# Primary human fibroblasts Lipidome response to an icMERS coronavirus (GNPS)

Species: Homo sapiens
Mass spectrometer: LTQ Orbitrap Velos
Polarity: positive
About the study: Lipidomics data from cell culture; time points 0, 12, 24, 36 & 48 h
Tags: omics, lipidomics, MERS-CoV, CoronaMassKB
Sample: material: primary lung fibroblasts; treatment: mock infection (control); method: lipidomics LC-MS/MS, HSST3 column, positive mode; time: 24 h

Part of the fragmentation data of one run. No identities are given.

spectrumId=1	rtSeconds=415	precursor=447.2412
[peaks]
171.178 8
181.030 9
251.242 6
255.172 6
289.132 49
307.182 8
315.323 5
344.327 7
345.278 13
360.304 17
371.413 6
384.391 7
387.341 43
388.280 68
389.329 20
402.354 62
403.254 8
411.433 7
415.235 28
429.346 63
430.318 22
431.162 100

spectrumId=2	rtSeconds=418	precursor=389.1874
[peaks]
105.067 100
106.078 66
107.074 11
119.161 6
127.052 20
127.991 8
129.079 8
233.243 7
234.180 6
263.194 7
264.170 14
265.144 25
266.263 12
267.149 11
271.247 7
281.198 13
282.239 44
283.158 58
333.233 75
357.299 7
371.316 30
372.320 6

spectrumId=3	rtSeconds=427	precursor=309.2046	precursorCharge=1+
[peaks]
123.071 7
165.137 4
171.194 4
181.085 7
195.194 4
209.156 5
233.100 7
235.154 6
239.181 14
249.119 10
251.129 15
253.243 4
255.156 4
263.241 9
265.210 5
267.126 7
273.213 10
276.289 4
277.147 37
290.287 3
291.167 100
292.248 9

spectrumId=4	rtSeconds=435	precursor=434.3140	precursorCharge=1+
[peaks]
98.985 5
100.870 4
105.070 53
106.073 24
106.901 5
107.077 6
115.076 33
119.929 3
121.065 12
122.069 7
143.071 11
147.064 5
242.207 4
292.202 45
318.990 4
374.243 6
374.765 4
376.260 100
409.168 4
416.292 5
434.314 51

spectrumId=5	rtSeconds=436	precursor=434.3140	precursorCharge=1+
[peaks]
269.177 4
283.205 3
292.263 12
304.277 3
332.217 3
371.249 5
374.238 5
375.236 2
376.316 58
383.261 2
388.249 28
389.221 100
390.032 2
392.262 22
398.271 3
399.333 3
402.300 3
406.477 3
415.249 3
416.356 25
417.300 15
425.404 2

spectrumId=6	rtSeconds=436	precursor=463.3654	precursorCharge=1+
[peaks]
102.093 2
334.814 1
375.285 1
376.291 100
387.248 2
388.253 1
389.208 1
390.227 3
403.222 3
405.183 11
419.145 1
427.361 1
431.295 2
445.373 9
446.256 11
454.446 8

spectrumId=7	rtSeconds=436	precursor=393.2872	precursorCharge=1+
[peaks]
97.066 4
106.904 3
120.075 3
121.089 3
123.081 7
141.086 3
162.127 6
164.107 12
204.138 8
222.148 8
292.167 5
296.332 12
303.872 3
308.196 13
310.177 24
336.225 3
365.357 3
376.252 10
377.263 100

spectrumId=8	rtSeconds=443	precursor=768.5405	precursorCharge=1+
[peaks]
393.441 32
477.351 21
485.249 18
561.472 24
567.253 18
609.042 17
627.536 17
648.479 17
671.612 19
680.811 27
687.481 25
696.209 37
705.503 26
708.379 28
725.219 29
732.452 52
733.486 44
736.653 27
737.615 55
750.558 100
751.458 66
752.119 37

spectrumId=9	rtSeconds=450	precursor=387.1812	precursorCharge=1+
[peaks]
97.074 4
103.129 1
105.083 100
109.011 2
119.084 6
127.027 18
137.079 3
145.038 6
203.109 3
223.131 1
233.121 6
245.108 4
263.105 21
265.135 11
281.136 60
281.939 3
283.166 1
369.200 7

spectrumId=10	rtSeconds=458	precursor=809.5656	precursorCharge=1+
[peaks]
376.442 47
416.245 41
433.398 25
434.316 100
515.577 14
537.538 30
590.359 20
602.650 19
605.587 18
623.574 18
624.690 26
648.372 23
649.291 17
679.565 32
721.644 14
749.645 36
750.662 14
751.533 14
765.411 33
774.632 13
791.505 91
792.450 20

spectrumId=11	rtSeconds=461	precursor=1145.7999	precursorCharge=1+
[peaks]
264.165 16
544.381 29
556.568 22
591.536 45
638.873 20
725.897 84
806.044 24
821.297 44
852.137 27
889.462 88
901.746 100
957.818 27
1031.902 70
1033.905 20
1038.050 48
1040.444 25
1059.104 79
1096.769 60
1102.826 40
1107.988 63
1113.432 36
1133.485 29

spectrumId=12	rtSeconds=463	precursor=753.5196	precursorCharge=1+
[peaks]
99.068 3
106.900 3
182.206 3
186.953 3
195.097 3
261.133 3
376.260 64
377.263 100
378.266 60
388.107 4
517.962 3
